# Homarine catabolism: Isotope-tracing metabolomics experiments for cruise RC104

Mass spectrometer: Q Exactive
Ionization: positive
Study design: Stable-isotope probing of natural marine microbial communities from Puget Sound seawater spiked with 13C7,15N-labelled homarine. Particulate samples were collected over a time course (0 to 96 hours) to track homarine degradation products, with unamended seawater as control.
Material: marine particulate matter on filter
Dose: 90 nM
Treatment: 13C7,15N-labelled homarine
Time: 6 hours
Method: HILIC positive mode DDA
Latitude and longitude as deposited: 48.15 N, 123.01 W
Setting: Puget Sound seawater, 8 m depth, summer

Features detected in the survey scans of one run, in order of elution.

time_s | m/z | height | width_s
592 | 198.9971 | 9.6e3 | 15
594 | 131.7107 | 3.4e4 | 17
594 | 132.4950 | 3.0e4 | 14
594 | 127.0998 | 1.7e4 | 17
594 | 270.1481 | 1.5e4 | 24
594 | 255.9344 | 1.2e4 | 14
594 | 253.9366 | 1.0e4 | 17
594 | 174.1489 | 7.2e3 | 10
595 | 170.0482 | 6.0e4 | 18
595 | 144.0785 | 2.3e4 | 21
595 | 218.1499 | 1.4e4 | 16
595 | 255.1074 | 1.2e4 | 8
595 | 741.0977 | 1.1e4 | 8
595 | 82.9455 | 9.6e3 | 14
595 | 149.1172 | 7.8e3 | 9
595 | 110.0604 | 7.2e3 | 16
595 | 210.0585 | 7.1e3 | 14
596 | 95.0496 | 3.2e4 | 12
596 | 277.0893 | 2.3e4 | 22
596 | 189.1234 | 1.9e4 | 14
596 | 240.0954 | 1.8e4 | 17
596 | 215.1061 | 1.6e4 | 14
596 | 156.1496 | 1.6e4 | 101
596 | 214.9427 | 1.4e4 | 17
596 | 118.1229 | 8.1e3 | 40
598 | 245.1860 | 2.3e4 | 18
598 | 763.0076 | 1.5e4 | 10
598 | 761.9721 | 9.6e3 | 8
598 | 217.1070 | 8.0e3 | 7
598 | 148.0393 | 7.9e3 | 15
599 | 190.1438 | 4.1e4 | 30
599 | 167.0470 | 2.4e4 | 63
599 | 140.9972 | 1.9e4 | 41
599 | 226.1802 | 1.5e4 | 5
599 | 88.1126 | 1.4e4 | 31
599 | 84.0119 | 1.2e4 | 34
599 | 355.3682 | 9.2e3 | 14
600 | 133.1083 | 4.5e4 | 10
600 | 132.1816 | 2.4e4 | 12
600 | 132.1295 | 1.8e4 | 18
600 | 300.1652 | 1.5e4 | 13
600 | 135.1016 | 1.3e4 | 24
600 | 196.9328 | 1.1e4 | 14
600 | 114.1047 | 7.7e3 | 46
602 | 98.9846 | 4.4e4 | 44
602 | 151.0424 | 2.1e4 | 17
602 | 132.0738 | 1.9e4 | 16
602 | 89.0351 | 1.8e4 | 9
602 | 289.9295 | 1.5e4 | 12
602 | 126.0414 | 1.5e4 | 31
602 | 392.2878 | 1.4e4 | 7
602 | 157.9874 | 1.3e4 | 9
602 | 261.1439 | 1.1e4 | 41
602 | 186.1853 | 8.9e3 | 27
603 | 173.0922 | 6.7e4 | 13
603 | 757.0166 | 4.6e4 | 24
603 | 113.0349 | 1.4e4 | 10
603 | 291.9333 | 1.4e4 | 10
603 | 287.9324 | 1.2e4 | 9
603 | 112.0998 | 1.2e4 | 73
604 | 136.0755 | 5.0e4 | 23
604 | 111.0395 | 3.8e4 | 18
604 | 272.1339 | 3.1e4 | 15
604 | 136.0216 | 1.8e4 | 13
604 | 213.0948 | 1.4e4 | 6
604 | 291.9266 | 1.2e4 | 9
605 | 135.0751 | 5.3e4 | 11
605 | 198.9651 | 2.5e4 | 20
605 | 133.0972 | 1.6e4 | 26
605 | 99.0557 | 1.4e4 | 17
605 | 722.0166 | 1.2e4 | 10
605 | 186.0277 | 1.2e4 | 20
606 | 165.0547 | 4.5e4 | 20
606 | 61.0404 | 4.3e4 | 35
606 | 759.0140 | 4.1e4 | 24
606 | 135.1308 | 3.5e4 | 7
606 | 62.0191 | 2.2e4 | 9
606 | 91.0548 | 1.9e4 | 20
608 | 244.1292 | 2.4e4 | 15
608 | 119.0494 | 1.7e4 | 10
609 | 95.0245 | 5.7e4 | 80
609 | 82.0144 | 5.6e4 | 91
609 | 761.0107 | 2.9e4 | 29
609 | 178.1227 | 2.7e4 | 12
609 | 115.0950 | 1.8e4 | 5
610 | 139.0474 | 4.3e4 | 20
610 | 134.6444 | 3.1e4 | 10
611 | 179.0737 | 5.6e4 | 17
611 | 94.5458 | 5.3e4 | 22
611 | 166.1089 | 4.4e4 | 18
611 | 86.0844 | 4.1e4 | 135
611 | 215.0891 | 3.4e4 | 19
611 | 216.0959 | 1.8e4 | 43
613 | 167.1059 | 5.7e4 | 24
613 | 61.0114 | 4.7e4 | 16
613 | 68.0502 | 2.2e4 | 18
613 | 164.1363 | 2.0e4 | 11
614 | 62.0192 | 5.1e4 | 17
614 | 88.0221 | 4.6e4 | 16
614 | 137.0330 | 3.4e4 | 15
